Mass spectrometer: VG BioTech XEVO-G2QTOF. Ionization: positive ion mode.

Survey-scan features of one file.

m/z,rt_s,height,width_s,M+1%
374.811,48,1.3e3,2,-
546.728,48,9.6e2,2,-
189.161,48,2.4e3,2,-
442.798,48,1.9e3,2,-
294.846,48,1.1e3,2,-
710.657,48,1.0e3,1,-
292.847,48,8.1e3,2,-
231.990,49,2.1e3,3,-
175.120,49,2.0e3,2,13
156.078,50,1.9e3,5,13
104.108,50,9.5e3,4,-
181.963,50,1.4e3,2,-
208.975,50,1.5e3,1,-
110.010,51,1.0e3,3,-
151.040,51,9.6e2,2,-
222.990,51,2.2e3,2,12
200.046,51,1.3e3,1,16
219.028,51,2.1e3,2,-
265.025,51,1.2e3,2,20
249.046,51,1.1e3,2,-
133.062,51,1.4e3,2,-
134.046,51,1.2e3,3,-
192.057,51,9.1e2,1,-
203.054,51,8.8e2,2,-
381.081,51,3.7e3,3,-
147.078,52,7.0e3,3,-
277.141,52,1.6e3,2,16
185.034,52,1.2e3,2,9
216.064,52,9.5e2,2,-
120.067,52,7.6e3,3,6
132.067,52,1.0e3,1,-
277.084,52,1.7e3,2,22
296.068,53,2.9e4,2,12
130.051,53,2.9e4,3,-
236.994,53,2.6e3,2,-
269.097,53,1.0e3,1,-
259.116,53,4.9e3,2,-
553.171,53,4.1e3,2,22
515.216,53,2.2e3,1,-
102.056,53,4.9e3,2,7
84.046,53,3.0e3,3,-
148.062,53,2.5e4,2,8
131.055,53,1.9e3,3,-
280.095,53,1.4e3,2,-
258.112,53,4.5e4,2,-
260.117,53,9.6e2,2,-
74.062,53,9.4e2,2,-
279.050,53,1.1e3,1,-
335.075,54,2.7e3,2,-
373.031,54,1.5e3,2,-
285.015,55,1.0e3,2,-
173.022,55,1.3e3,2,-
247.059,56,2.0e3,2,-
255.110,56,1.6e3,1,-
455.118,57,9.1e3,2,15
400.116,57,9.5e2,1,-
532.225,57,8.1e3,2,24
399.112,57,1.2e3,1,-
231.136,58,1.4e3,1,-
353.086,58,1.2e3,1,22
70.066,58,1.1e4,2,7
399.106,58,1.3e3,1,-
116.072,58,3.2e5,2,6
144.067,58,1.1e3,2,-
381.081,58,1.6e4,5,16
458.188,58,2.0e4,2,22
620.243,58,3.7e3,2,36
162.077,58,3.4e3,2,10
800.309,58,9.5e2,1,30
543.135,58,2.0e3,3,-
148.062,59,1.6e3,4,-
109.030,59,1.7e3,2,9
271.083,59,1.0e3,2,-
289.094,59,1.5e3,3,-
145.051,59,6.1e3,3,7
325.115,59,6.0e3,2,17
358.101,59,2.0e3,2,16
99.045,59,9.0e2,3,-
344.085,59,8.8e2,2,20
127.040,60,9.9e3,3,9
85.030,60,4.1e3,2,-
97.029,60,1.9e3,3,-
196.047,60,4.0e3,3,10
343.126,60,1.5e3,2,24
69.035,60,1.1e3,2,-
182.032,60,1.6e3,2,-
163.061,60,2.1e3,3,8
396.041,60,1.0e3,1,-
365.107,62,1.9e3,7,-
362.098,62,9.7e2,6,-
72.082,62,1.9e3,4,-
460.203,62,7.5e3,4,21
118.087,62,8.8e3,4,-
275.994,65,1.1e3,9,30
131.035,66,1.0e3,1,-
322.970,69,1.0e3,4,-
277.973,69,2.1e3,5,-
175.024,71,9.1e2,5,-
131.035,72,1.0e3,3,-
72.082,73,1.9e3,5,-
182.032,74,8.8e2,2,-
113.965,82,8.9e2,12,-
182.031,83,1.6e3,4,-
133.033,88,2.0e3,5,10
150.059,88,2.0e3,5,12
309.098,90,9.4e2,1,-
233.060,91,1.0e3,7,-
310.091,92,1.1e3,4,-
308.092,93,1.2e4,6,14
162.023,93,1.1e3,4,-
179.050,94,2.7e3,6,-
113.965,99,9.2e2,12,-
158.962,101,2.1e3,25,-
141.959,101,3.4e3,30,-
198.043,105,3.8e3,3,13
164.075,105,2.8e3,2,-
325.078,105,1.0e3,3,-
411.011,105,2.1e3,4,30
130.033,105,1.6e3,3,-
358.099,105,1.7e4,3,-
128.054,105,2.5e3,2,-
491.977,105,1.3e3,2,-
129.038,105,1.1e3,2,-
196.047,105,3.5e4,3,9
332.134,105,1.8e3,3,-
795.147,105,1.1e3,2,48
146.064,105,2.3e3,3,-
380.081,105,8.9e2,3,13
360.096,105,2.3e3,2,17
359.102,105,3.1e3,2,-
132.049,105,1.9e3,2,-
270.098,106,1.1e3,2,-
290.135,106,2.3e3,3,-
124.040,106,1.4e3,2,-
211.965,107,2.3e3,3,10
326.967,107,3.1e3,3,19
228.968,107,2.2e3,4,22
213.124,108,6.7e3,5,-
119.050,108,1.2e3,2,-
256.963,108,1.2e3,4,-
166.059,108,1.5e3,2,13
123.045,108,1.9e3,2,13
182.082,109,1.8e4,3,-
165.055,109,1.3e4,3,-
136.076,109,7.0e3,2,10
147.045,109,2.5e3,2,13
183.085,109,2.1e3,2,17
145.050,109,1.2e3,2,-
231.084,110,2.1e3,2,12
470.109,110,1.5e3,2,-
127.040,110,1.0e3,2,-
87.101,113,1.0e3,2,-
132.102,113,4.5e4,3,9
86.097,113,1.3e4,2,-
132.102,117,4.4e4,3,9
210.063,117,2.2e3,2,-
372.115,117,2.2e3,2,20
583.166,117,1.1e3,1,24
87.100,117,1.1e3,2,-
160.080,118,1.0e3,2,-
215.139,119,1.8e3,2,-
186.957,119,1.1e3,2,-
180.088,121,2.3e3,2,-
141.959,121,1.7e3,22,-
254.161,122,1.3e3,2,-
146.061,125,1.5e3,3,-
209.045,132,2.3e3,2,17
210.077,132,9.4e2,2,-
226.072,132,5.0e3,3,14
180.066,133,1.5e3,2,-
247.130,136,9.3e2,2,-
111.021,138,1.0e3,5,-
107.050,140,1.1e3,2,10
166.087,140,1.0e5,3,12
120.081,140,8.7e4,3,10
149.061,140,4.6e3,3,14
131.050,140,6.6e3,3,-
103.055,140,2.6e3,2,12
240.051,143,1.4e4,3,14
200.093,143,1.5e3,2,-
158.082,144,9.1e2,4,-
231.051,147,1.1e3,1,-
127.040,147,9.0e2,2,-
240.049,148,1.2e3,1,-
220.119,149,2.4e3,2,17
342.212,149,9.4e2,1,-
319.131,150,1.1e3,1,-
229.155,152,1.0e3,3,-
355.114,153,9.4e2,2,-
238.094,159,9.9e2,3,-
186.957,159,1.6e3,26,14
229.155,162,9.5e2,3,17
237.088,168,1.4e3,2,22
144.081,168,1.2e3,2,11
206.101,169,6.1e3,2,-
132.082,169,1.6e3,2,-
188.071,169,1.5e5,3,14
146.061,169,7.4e3,2,12
205.098,169,4.1e4,3,-
159.093,169,3.8e3,2,20
190.077,169,2.1e3,3,7
277.168,170,9.5e2,2,24
155.034,173,1.1e3,2,-
180.052,176,1.4e3,2,-
162.042,176,9.9e2,2,-
207.066,182,1.0e3,2,-
249.088,185,1.3e3,2,-
252.110,185,4.5e3,2,13
202.127,185,2.7e3,2,14
414.161,185,1.3e3,2,-
207.060,189,2.0e4,3,15
130.066,189,7.6e3,3,12
369.112,189,3.7e3,3,26
422.023,189,1.3e3,4,-
502.982,189,9.5e2,2,-
331.130,189,1.7e3,3,23
331.129,189,1.9e3,1,-
225.076,202,1.7e3,2,13
224.069,202,9.7e2,2,-
207.066,202,4.9e3,2,12
308.114,204,3.4e3,2,18
469.159,204,1.2e3,2,-
207.140,205,1.0e3,2,-
207.066,208,2.6e3,3,-
225.075,208,9.2e2,1,-
225.077,209,9.1e2,5,-
208.142,212,1.2e3,2,20
189.128,212,9.4e2,2,-
207.139,213,5.9e3,2,-
432.261,213,1.6e3,2,-
440.116,213,9.1e2,1,-
160.076,214,5.2e3,3,-
399.123,214,2.0e3,3,-
237.070,215,5.4e3,2,12
177.079,215,9.5e2,2,-
235.181,216,4.8e4,3,18
209.155,218,1.1e3,3,-
233.085,218,1.1e3,3,-
325.057,221,1.7e3,3,-
303.136,221,4.1e3,3,-
172.098,222,3.5e3,3,9
127.040,226,1.4e3,3,-
231.051,226,1.6e3,3,11
345.116,226,1.1e3,2,-
186.957,233,1.9e3,64,-
128.952,238,1.0e3,10,-
110.021,238,1.8e3,30,-
182.082,239,9.4e2,2,-
207.139,240,1.9e3,3,25
225.150,240,8.9e2,2,-
219.103,243,1.3e3,2,-
130.967,245,1.6e3,34,-
147.045,246,3.2e3,2,-
182.986,247,8.9e2,18,-
355.119,250,1.5e3,6,33
325.108,250,1.0e3,3,-
111.021,252,1.9e3,34,-
325.110,253,1.1e3,1,31
112.019,254,9.8e2,1,-
350.009,255,9.6e2,5,-
229.975,255,9.3e2,3,-
573.271,255,9.9e3,3,39
379.042,255,1.3e3,2,-
363.069,255,1.8e3,3,-
392.044,255,1.2e3,4,24
386.144,255,8.8e2,3,-
176.044,255,1.3e3,2,-
323.077,255,2.0e3,2,18
703.149,255,1.0e3,2,-
679.153,255,9.4e2,4,-
207.066,256,1.1e5,3,13
340.079,256,1.0e4,4,32
225.077,256,6.1e3,3,18
1075.163,256,1.4e3,2,-
175.040,256,7.5e3,3,-
735.087,256,1.3e3,3,-
331.119,256,1.5e3,4,33
517.135,256,2.0e3,4,32
147.045,256,1.0e3,4,9
647.126,256,1.1e4,6,-
383.114,257,1.4e3,3,-
648.129,257,3.8e3,6,30
513.102,257,1.3e3,4,-
229.976,257,1.2e3,4,17
366.175,258,1.9e3,2,13
365.172,258,8.0e3,3,-
177.056,258,9.5e2,3,-
212.093,258,2.8e3,2,15
735.088,260,1.1e3,2,27
383.112,260,1.0e3,1,-
379.044,260,1.3e3,3,-
436.032,260,1.0e3,3,-
339.072,260,1.7e3,7,-
325.056,260,2.3e3,4,-
358.114,260,2.3e3,3,-
386.146,260,1.3e3,2,-
163.040,260,9.6e2,3,-
435.026,260,1.6e3,3,-
383.114,261,8.9e2,4,-
339.073,262,1.2e3,2,-
793.295,263,1.2e3,2,-
128.952,265,1.0e3,3,-
182.082,267,5.1e3,3,-
335.161,268,1.3e3,2,29
164.071,268,2.3e3,2,12
512.204,269,1.2e3,2,-
635.273,270,1.2e3,2,-
112.019,274,1.1e3,3,-
575.178,281,1.0e3,3,40
335.160,287,1.2e3,2,23
164.071,287,1.2e3,2,-
182.082,287,3.0e3,2,-
603.283,291,1.0e4,3,40
341.150,291,2.1e3,3,-
329.104,291,1.0e3,2,34
328.601,292,1.3e3,3,-
481.222,292,1.1e3,3,-
242.121,294,1.3e3,1,-
527.223,295,1.7e3,3,31
124.077,295,1.1e3,3,-
649.288,295,8.0e3,3,43
241.619,295,3.6e3,3,-
482.229,295,2.5e3,3,27
254.609,295,1.2e3,1,34
329.609,295,9.8e2,2,54
526.219,295,5.7e3,3,-
617.262,295,1.1e3,2,-
209.155,298,1.0e3,3,24
191.144,302,1.7e3,3,-
573.272,306,1.8e3,2,-
575.288,306,1.1e3,2,-
619.278,307,9.2e3,2,42
635.273,307,1.2e3,3,-
342.265,310,1.1e3,2,-
355.119,310,1.1e3,1,-
325.108,311,1.8e3,3,-
191.144,321,1.1e3,2,-
631.279,324,9.2e2,2,-
130.967,325,1.5e3,25,-
543.210,326,1.0e3,3,-
189.092,328,9.1e2,3,12
161.097,328,1.8e3,3,-
179.107,328,1.3e3,3,17
191.144,329,2.9e3,3,-
525.198,329,1.4e3,2,28
543.209,329,1.2e3,3,33
186.957,333,2.0e3,199,-
89.507,340,9.8e2,3,-
89.508,342,9.7e2,2,-
615.246,351,1.1e3,3,-
158.962,355,5.1e3,215,-
182.986,357,9.4e2,18,-
89.507,382,1.0e3,2,-
182.986,389,1.1e3,5,-
90.506,399,1.1e3,1,-
169.978,408,8.8e2,7,-
89.508,421,1.2e3,1,-
228.197,424,1.2e3,6,-
90.507,424,1.0e3,5,-
184.986,435,9.8e2,10,-
90.508,443,9.6e2,2,-
90.507,445,1.1e3,2,-
90.507,448,9.9e2,3,-
184.986,452,1.0e3,9,-
90.507,453,9.8e2,1,-
90.506,458,1.2e3,3,-
90.509,459,9.5e2,1,-
89.508,460,1.0e3,1,-
184.986,461,1.1e3,13,-
110.021,463,2.9e3,140,-
149.024,464,4.4e3,5,-
245.079,464,1.1e3,4,-
177.056,464,3.6e3,5,-
111.522,476,1.1e3,11,-
90.505,480,9.9e2,1,-
90.507,482,1.2e3,8,-
139.989,493,9.9e2,13,-
353.269,517,1.0e3,4,-
518.324,538,1.3e3,1,-
89.507,540,8.8e2,1,-
90.507,547,1.7e3,2,-
90.507,550,1.6e3,1,-
200.202,565,3.2e3,3,-
520.341,578,1.2e3,3,-
186.982,584,1.2e3,9,-
613.410,588,1.1e3,2,32
91.505,596,9.9e2,5,-
613.412,596,9.2e2,2,-
511.238,596,1.6e3,3,-
641.443,597,1.7e3,3,-
90.506,603,2.2e3,7,-
91.504,605,1.3e3,6,-
454.292,606,2.6e3,2,29
417.196,606,1.5e3,1,-
613.410,607,1.2e4,2,41
417.193,607,2.1e3,3,46
483.260,607,1.3e3,2,31
416.195,607,3.7e3,3,54
497.344,607,1.1e3,3,-
615.416,607,1.5e3,2,-
